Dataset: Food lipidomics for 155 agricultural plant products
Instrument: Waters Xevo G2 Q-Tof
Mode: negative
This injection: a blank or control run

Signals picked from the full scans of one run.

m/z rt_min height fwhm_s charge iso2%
320.715 11.90 6.2e2 4 - -
219.847 11.91 6.0e2 4 - -
109.039 11.94 9.6e2 3 - -
320.716 12.00 6.9e2 1 - -
197.805 12.00 6.2e2 2 - -
322.716 12.03 7.0e2 2 - -
146.964 12.06 6.9e2 14 - -
195.812 12.07 5.4e2 5 - -
142.884 12.07 4.6e2 2 - -
671.464 12.09 4.9e2 1 - -
299.194 12.11 5.6e2 1 - -
158.971 12.14 4.6e2 3 - -
197.807 12.14 6.9e2 2 - -
299.200 12.15 4.9e2 4 - -
180.842 12.21 6.3e2 1 - -
158.975 12.21 5.5e2 1 - -
144.879 12.21 4.7e2 2 - -
146.964 12.28 5.7e2 4 - -
197.810 12.30 6.1e2 2 - -
146.966 12.36 7.9e2 4 - -
322.711 12.36 6.0e2 5 - -
195.811 12.36 5.3e2 2 - -
197.807 12.37 5.5e2 4 - -
695.464 12.37 5.2e2 1 - -
180.839 12.41 1.1e3 17 - -
299.201 12.44 4.9e2 3 - -
109.038 12.46 7.5e2 1 - -
180.837 12.53 7.5e2 2 - -
146.964 12.53 6.6e2 8 - -
197.805 12.55 6.4e2 1 - -
144.879 12.58 5.1e2 3 - -
180.839 12.64 1.1e3 6 - -
322.716 12.69 5.4e2 4 - -
146.967 12.71 7.0e2 5 - -
671.464 12.76 6.1e2 4 - -
141.871 12.82 4.6e2 1 - -
243.903 12.83 4.6e2 6 - -
322.714 12.83 4.8e2 7 - -
176.843 12.84 1.5e3 49 - -
671.462 12.85 5.3e2 6 - -
669.444 12.88 7.3e2 2 - -
672.465 12.90 5.0e2 2 - -
174.954 12.92 8.1e2 2 - -
187.864 12.93 5.5e2 1 - -
180.841 12.94 9.5e2 11 - -
178.841 12.94 2.3e3 97 - -
109.045 12.95 4.6e2 3 - -
160.842 12.96 6.1e2 3 - -
695.446 12.96 5.2e2 1 - -
146.966 12.98 5.4e2 5 - -
187.863 13.01 5.7e2 5 - -
320.715 13.02 6.4e2 2 - -
219.843 13.04 5.0e2 2 - -
180.923 13.10 5.0e2 5 - -
176.845 13.12 8.8e2 2 - -
174.954 13.14 6.3e2 3 - -
180.841 13.15 9.8e2 4 - -
146.962 13.15 5.8e2 2 - -
187.855 13.18 1.1e3 1 - -
162.840 13.19 6.2e2 2 - -
180.838 13.20 6.8e2 2 - -
180.923 13.21 5.6e2 4 - -
168.888 13.24 6.1e2 1 - -
189.858 13.25 5.2e2 7 - -
187.861 13.26 8.3e2 5 - -
160.840 13.26 4.6e2 3 - -
180.840 13.29 7.6e2 9 - -
219.846 13.29 5.1e2 3 - -
187.857 13.29 8.0e2 1 - -
180.923 13.30 8.7e2 9 - -
162.837 13.31 4.8e2 1 - -
182.920 13.32 6.1e2 5 - -
132.868 13.35 7.9e2 4 - -
182.919 13.38 6.2e2 4 - -
174.955 13.42 5.0e2 1 - -
132.867 13.43 9.5e2 3 - -
162.840 13.43 8.3e2 3 - -
180.840 13.43 6.0e2 2 - -
168.887 13.43 5.3e2 5 - -
176.846 13.44 6.9e2 3 - -
182.923 13.46 7.4e2 6 - -
187.860 13.46 7.2e2 19 - -
180.924 13.46 1.0e3 7 - -
142.888 13.46 5.8e2 1 - -
178.842 13.48 1.3e3 16 - -
189.857 13.48 5.1e2 5 - -
168.888 13.50 5.1e2 2 - -
180.839 13.52 4.8e2 6 - -
176.843 13.60 8.3e2 13 - -
168.889 13.61 5.7e2 3 - -
189.859 13.63 4.6e2 1 - -
134.864 13.65 8.0e2 5 - -
189.857 13.66 6.9e2 7 - -
180.840 13.67 5.9e2 4 - -
132.867 13.68 7.6e2 9 - -
168.888 13.69 5.1e2 4 - -
182.921 13.69 7.4e2 7 - -
141.867 13.73 6.0e2 6 - -
176.841 13.74 9.4e2 3 - -
182.918 13.74 6.7e2 2 - -
180.839 13.75 7.0e2 3 - -
276.744 13.76 5.4e2 2 - -
178.842 13.78 9.0e2 2 - -
214.880 13.78 4.8e2 4 - -
109.037 13.80 5.7e2 2 - -
178.839 13.81 1.2e3 7 - -
180.920 13.81 7.6e2 9 - -
187.861 13.82 7.5e2 2 - -
180.840 13.82 5.4e2 2 - -
168.889 13.84 8.6e2 4 - -
180.836 13.86 5.0e2 2 - -
132.866 13.87 5.2e2 4 - -
178.841 13.88 1.4e3 14 - -
214.880 13.88 5.3e2 4 - -
134.864 13.91 5.6e2 6 - -
176.843 13.92 8.6e2 9 - -
168.903 13.92 4.6e2 2 - -
180.840 13.93 5.4e2 3 - -
168.887 13.97 6.5e2 9 - -
132.866 13.98 5.2e2 4 - -
214.880 13.99 5.8e2 2 - -
180.922 14.00 1.1e3 4 - -
176.843 14.00 6.9e2 5 - -
168.883 14.02 7.8e2 3 - -
214.880 14.02 8.1e2 2 - -
189.861 14.05 5.3e2 4 - -
182.922 14.06 4.8e2 9 - -
178.843 14.07 8.9e2 1 - -
132.867 14.08 4.8e2 2 - -
210.948 14.09 4.8e2 7 - -
182.920 14.10 5.4e2 5 - -
189.857 14.12 5.3e2 11 - -
197.809 14.15 4.9e2 1 - -
162.840 14.15 4.8e2 2 - -
180.840 14.17 5.6e2 4 - -
168.885 14.19 6.3e2 5 - -
109.040 14.21 5.3e2 8 - -
182.917 14.23 6.2e2 2 - -
210.950 14.24 4.9e2 2 - -
132.869 14.25 5.5e2 2 - -
214.881 14.25 5.0e2 2 - -
180.921 14.26 7.1e2 4 - -
189.861 14.27 5.9e2 3 - -
178.975 14.28 5.2e2 2 - -
141.868 14.31 6.8e2 5 - -
162.840 14.32 4.8e2 3 - -
160.840 14.32 4.6e2 3 - -
134.863 14.32 5.3e2 2 - -
134.867 14.33 5.9e2 4 - -
160.844 14.34 4.6e2 3 - -
182.920 14.37 5.9e2 3 - -
243.889 14.38 6.4e2 1 - -
206.974 14.41 5.5e2 3 - -
141.868 14.41 5.4e2 2 - -
134.865 14.43 5.3e2 4 - -
180.840 14.45 6.1e2 2 - -
189.858 14.46 5.6e2 3 - -
182.915 14.46 4.9e2 2 - -
164.833 14.47 5.1e2 1 - -
134.861 14.47 5.4e2 3 - -
